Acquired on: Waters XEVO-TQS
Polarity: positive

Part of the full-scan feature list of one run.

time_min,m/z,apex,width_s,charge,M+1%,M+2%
18.05,327.078,1.2e7,72,-,-,-
18.06,284.195,6.3e7,112,-,-,-
18.06,367.145,1.6e7,128,-,-,-
18.06,353.128,1.5e7,105,-,-,-
18.06,144.792,1.2e7,120,-,-,-
18.06,109.013,1.1e7,111,-,-,-
18.08,333.095,1.7e7,122,-,-,-
18.08,395.308,1.2e7,73,-,-,-
18.08,104.916,1.2e7,42,-,-,-
18.08,144.920,1.1e7,120,-,-,-
18.10,285.411,1.6e7,93,-,-,-
18.10,354.984,1.2e7,65,-,-,-
18.10,144.856,1.2e7,120,-,-,-
18.10,144.664,1.1e7,136,-,-,-
18.10,144.600,1.1e7,120,-,-,-
18.11,313.509,3.4e7,89,-,-,-
18.11,68.882,1.1e7,18,-,-,-
18.11,353.320,1.1e7,81,-,-,-
18.13,135.959,2.1e7,39,-,-,-
18.13,394.860,1.4e7,80,-,-,-
18.13,352.936,1.3e7,110,-,-,-
18.13,214.493,1.1e7,126,-,-,-
18.13,71.058,1.1e7,62,-,-,-
18.15,284.131,6.3e7,112,-,-,-
18.15,283.811,4.9e7,112,-,-,-
18.15,285.027,1.9e7,111,-,-,-
18.15,284.707,1.9e7,108,-,-,-
18.15,284.771,1.7e7,108,-,-,-
18.15,95.124,1.2e7,128,-,-,-
18.16,284.003,6.0e7,117,-,-,-
18.16,136.151,2.1e7,37,-,-,-
18.16,135.639,2.0e7,36,-,-,-
18.16,285.219,1.8e7,116,-,-,-
18.16,80.914,1.1e7,94,-,-,-
18.16,551.160,1.1e7,15,-,-,-
18.18,135.703,2.2e7,35,-,-,-
18.18,279.266,1.7e7,136,-,-,-
18.18,135.575,1.7e7,47,-,-,-
18.18,94.996,1.3e7,122,-,-,-
18.18,279.330,1.3e7,125,-,-,-
18.18,122.966,1.2e7,46,-,-,-
18.18,95.188,1.2e7,118,-,-,-
18.18,94.868,1.2e7,117,-,-,-
18.20,214.237,1.7e7,156,-,-,-
18.20,135.511,1.3e7,34,-,-,-
18.20,150.168,1.3e7,26,-,-,-
18.20,353.384,1.2e7,23,-,-,-
18.21,332.007,5.7e7,101,-,-,-
18.21,331.751,3.8e7,108,-,-,-
18.21,224.990,1.8e7,78,-,-,-
18.23,331.815,4.4e7,102,-,-,-
18.23,135.831,2.2e7,39,-,-,-
18.23,136.087,2.2e7,38,-,-,-
18.23,136.023,2.2e7,36,-,-,-
18.23,285.283,1.7e7,114,-,-,-
18.23,333.223,1.6e7,120,-,-,-
18.23,325.158,1.2e7,107,-,-,-
18.25,135.895,2.1e7,40,-,-,-
18.25,136.215,2.1e7,39,-,-,-
18.25,135.767,2.1e7,38,-,-,-
18.25,136.279,2.0e7,38,-,-,-
18.25,333.031,1.8e7,113,-,-,-
18.25,333.159,1.7e7,110,-,-,-
18.25,332.967,1.7e7,100,-,-,-
18.25,333.415,1.4e7,99,-,-,-
18.25,367.081,1.4e7,129,-,-,-
18.25,285.475,1.3e7,104,-,-,-
18.25,149.784,1.2e7,12,-,-,-
18.26,332.199,5.8e7,98,-,-,-
18.26,284.835,1.7e7,107,-,-,-
18.26,136.343,1.4e7,28,-,-,-
18.26,225.182,1.4e7,75,-,-,-
18.26,394.604,1.4e7,58,-,-,-
18.28,284.259,6.3e7,107,-,-,-
18.28,283.747,4.4e7,111,-,-,-
18.28,284.579,3.0e7,118,-,-,-
18.28,224.734,1.4e7,84,-,-,-
18.28,224.606,1.2e7,54,-,-,-
18.28,80.978,1.1e7,119,-,-,-
18.30,284.067,6.4e7,112,-,-,-
18.30,99.988,5.9e7,88,-,-,-
18.30,99.540,3.7e7,73,-,-,-
18.30,441.007,1.8e7,101,-,-,-
18.30,333.351,1.6e7,99,-,-,-
18.30,304.164,1.1e7,67,-,-,-
18.31,100.244,5.0e7,84,-,-,-
18.31,88.915,1.3e7,63,-,-,-
18.33,366.889,1.3e7,121,-,-,-
18.33,70.930,1.2e7,69,-,-,-
18.33,71.186,1.2e7,6,-,-,-
18.35,332.071,5.8e7,104,-,-,-
18.35,283.939,5.7e7,112,-,-,-
18.35,332.455,4.4e7,99,-,-,-
18.35,284.515,4.4e7,111,-,-,-
18.35,313.381,3.8e7,96,-,-,-
18.35,132.823,1.6e7,134,-,-,-
18.35,394.796,1.5e7,98,-,-,-
18.35,394.732,1.3e7,74,-,-,-
18.35,327.142,1.1e7,67,-,-,-
18.35,71.250,1.1e7,13,-,-,-
18.36,278.818,1.8e7,137,-,-,-
18.36,395.372,1.1e7,47,-,-,-
18.36,149.976,1.1e7,85,-,-,-
18.38,278.754,1.9e7,140,-,-,-
18.40,284.323,6.1e7,105,-,-,-
18.40,283.875,5.6e7,106,-,-,-
18.40,331.943,5.4e7,106,-,-,-
18.40,284.451,5.3e7,113,-,-,-
18.40,224.670,1.4e7,67,-,-,-
18.40,366.953,1.3e7,113,-,-,-
18.40,367.209,1.3e7,117,-,-,-
18.40,108.949,1.1e7,89,-,-,-
18.40,147.096,1.1e7,108,-,-,-
18.40,810.381,1.1e7,21,-,-,-
18.41,284.963,1.8e7,117,-,-,-
18.41,214.365,1.6e7,157,-,-,-
18.41,224.798,1.6e7,71,-,-,-
18.41,332.839,1.4e7,111,-,-,-
18.41,355.240,1.3e7,101,-,-,-
18.43,313.701,1.2e7,69,-,-,-
18.43,94.804,1.2e7,114,-,-,-
18.43,81.042,1.2e7,126,-,-,-
18.45,332.263,5.8e7,98,-,-,-
18.45,332.519,3.9e7,97,-,-,-
18.45,332.583,2.5e7,97,-,-,-
18.45,440.815,1.7e7,97,-,-,-
18.45,285.347,1.6e7,110,-,-,-
18.45,224.862,1.5e7,80,-,-,-
18.45,395.116,1.5e7,87,-,-,-
18.45,395.052,1.4e7,83,-,-,-
18.45,94.676,1.3e7,12,-,-,-
18.45,89.107,1.2e7,101,-,-,-
18.45,553.976,1.2e7,31,-,-,-
18.45,278.498,1.1e7,22,-,-,-
18.45,441.455,1.1e7,41,-,-,-
18.46,312.101,1.3e8,98,-,-,-
18.46,312.357,1.3e8,100,-,-,-
18.46,311.909,1.3e8,97,-,-,-
18.46,312.549,1.0e8,91,-,-,-
18.46,313.125,4.1e7,98,-,-,-
18.46,284.643,2.0e7,115,-,-,-
18.46,214.045,1.8e7,156,-,-,-
18.46,284.899,1.7e7,113,-,-,-
18.46,395.180,1.6e7,72,-,-,-
18.46,355.112,1.1e7,117,-,-,-
18.48,313.573,2.5e7,75,-,-,-
18.48,333.479,1.2e7,102,-,-,-
18.48,144.984,1.2e7,123,-,-,-
18.48,145.048,1.2e7,91,-,-,-
18.48,118.293,1.1e7,14,-,-,-
18.50,213.981,1.7e7,147,-,-,-
18.50,441.135,1.7e7,93,-,-,-
18.50,224.926,1.6e7,81,-,-,-
18.50,133.079,1.6e7,131,-,-,-
18.50,354.920,1.2e7,90,-,-,-
18.51,332.647,1.8e7,113,-,-,-
18.51,332.775,1.5e7,87,-,-,-
18.51,394.924,1.5e7,82,-,-,-
18.51,368.105,1.3e7,110,-,-,-
18.51,367.913,1.1e7,127,-,-,-
18.51,149.784,1.1e7,11,-,-,-
18.53,332.135,5.8e7,99,-,-,-
18.53,332.327,5.4e7,98,-,-,-
18.53,332.391,5.3e7,98,-,-,-
18.53,440.879,1.8e7,84,-,-,-
18.53,466.865,1.4e7,73,-,-,-
18.53,466.737,1.3e7,51,-,-,-
18.53,70.866,1.2e7,95,-,-,-
18.55,312.485,1.3e8,89,-,-,-
18.55,331.879,5.0e7,98,-,-,-
18.55,312.677,4.9e7,85,-,-,-
18.55,313.253,4.4e7,90,-,-,-
18.55,313.189,4.1e7,95,-,-,-
18.55,312.869,4.0e7,91,-,-,-
18.55,331.687,3.1e7,94,-,-,-
18.55,214.173,1.9e7,145,-,-,-
18.55,278.690,1.9e7,151,-,-,-
18.55,441.071,1.6e7,97,-,-,-
18.55,332.711,1.6e7,115,-,-,-
18.55,225.246,1.5e7,64,-,-,-
18.55,331.623,1.3e7,84,-,-,-
18.55,327.014,1.1e7,11,-,-,-
18.56,311.845,1.2e8,90,-,-,-
18.56,312.613,7.3e7,89,-,-,-
18.56,100.052,5.9e7,84,-,-,-
18.56,99.732,4.9e7,84,-,-,-
18.56,99.668,4.7e7,90,-,-,-
18.56,313.317,4.3e7,90,-,-,-
18.56,313.061,4.2e7,91,-,-,-
18.56,312.805,4.1e7,86,-,-,-
18.56,312.741,4.0e7,92,-,-,-
18.56,312.933,3.7e7,97,-,-,-
18.56,313.637,1.7e7,86,-,-,-
18.56,225.118,1.5e7,77,-,-,-
18.56,147.032,1.2e7,119,-,-,-
18.58,311.973,1.3e8,97,-,-,-
18.58,312.037,1.3e8,99,-,-,-
18.58,99.924,5.7e7,97,-,-,-
18.58,99.796,5.2e7,96,-,-,-
18.58,312.997,4.0e7,94,-,-,-
